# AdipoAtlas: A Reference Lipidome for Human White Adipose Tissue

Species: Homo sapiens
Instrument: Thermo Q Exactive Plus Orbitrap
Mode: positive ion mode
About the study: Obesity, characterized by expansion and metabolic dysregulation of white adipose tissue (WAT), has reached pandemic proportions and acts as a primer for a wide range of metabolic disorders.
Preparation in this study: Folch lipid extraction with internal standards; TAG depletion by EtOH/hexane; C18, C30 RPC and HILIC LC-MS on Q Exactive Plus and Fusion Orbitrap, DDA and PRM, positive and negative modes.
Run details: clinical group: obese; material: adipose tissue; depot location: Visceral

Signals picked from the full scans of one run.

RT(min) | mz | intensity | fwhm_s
2.39 | 460.269 | 1.4e6 | 18
2.39 | 167.013 | 1.1e6 | 218
2.41 | 437.193 | 5.9e6 | 15
2.41 | 453.167 | 3.9e6 | 14
2.41 | 120.089 | 9.2e5 | 4
2.42 | 256.227 | 3.0e6 | 18
2.42 | 281.138 | 2.7e6 | 16
2.42 | 135.080 | 2.0e6 | 12
2.47 | 214.084 | 6.9e5 | 20
2.48 | 278.209 | 9.2e5 | 18
2.52 | 337.105 | 7.7e5 | 8
2.53 | 158.027 | 6.4e6 | 5
2.53 | 149.060 | 2.6e6 | 15
2.54 | 312.159 | 2.0e6 | 21
2.54 | 315.123 | 1.5e6 | 15
2.54 | 332.149 | 1.2e6 | 15
2.58 | 245.111 | 1.6e6 | 11
2.59 | 288.290 | 3.5e6 | 20
2.62 | 158.027 | 5.8e6 | 5
2.64 | 237.185 | 8.9e5 | 33
2.66 | 191.179 | 1.5e6 | 20
2.66 | 219.174 | 9.9e5 | 21
2.66 | 135.117 | 9.2e5 | 13
2.66 | 153.127 | 8.8e5 | 11
2.67 | 209.190 | 1.5e6 | 12
2.73 | 379.131 | 2.0e6 | 16
2.73 | 363.157 | 9.7e5 | 17
2.78 | 214.095 | 7.8e5 | 25
2.80 | 315.232 | 1.1e6 | 13
2.83 | 100.076 | 5.8e6 | 15
2.85 | 304.285 | 2.0e6 | 22
2.85 | 288.253 | 6.6e5 | 17
2.88 | 214.084 | 8.1e5 | 11
2.89 | 311.126 | 8.4e5 | 12
2.91 | 100.076 | 5.1e6 | 3
2.93 | 456.296 | 7.2e5 | 15
2.94 | 461.251 | 9.8e5 | 13
2.96 | 214.085 | 7.2e5 | 16
3.03 | 325.201 | 1.0e6 | 13
3.07 | 100.076 | 5.1e6 | 6
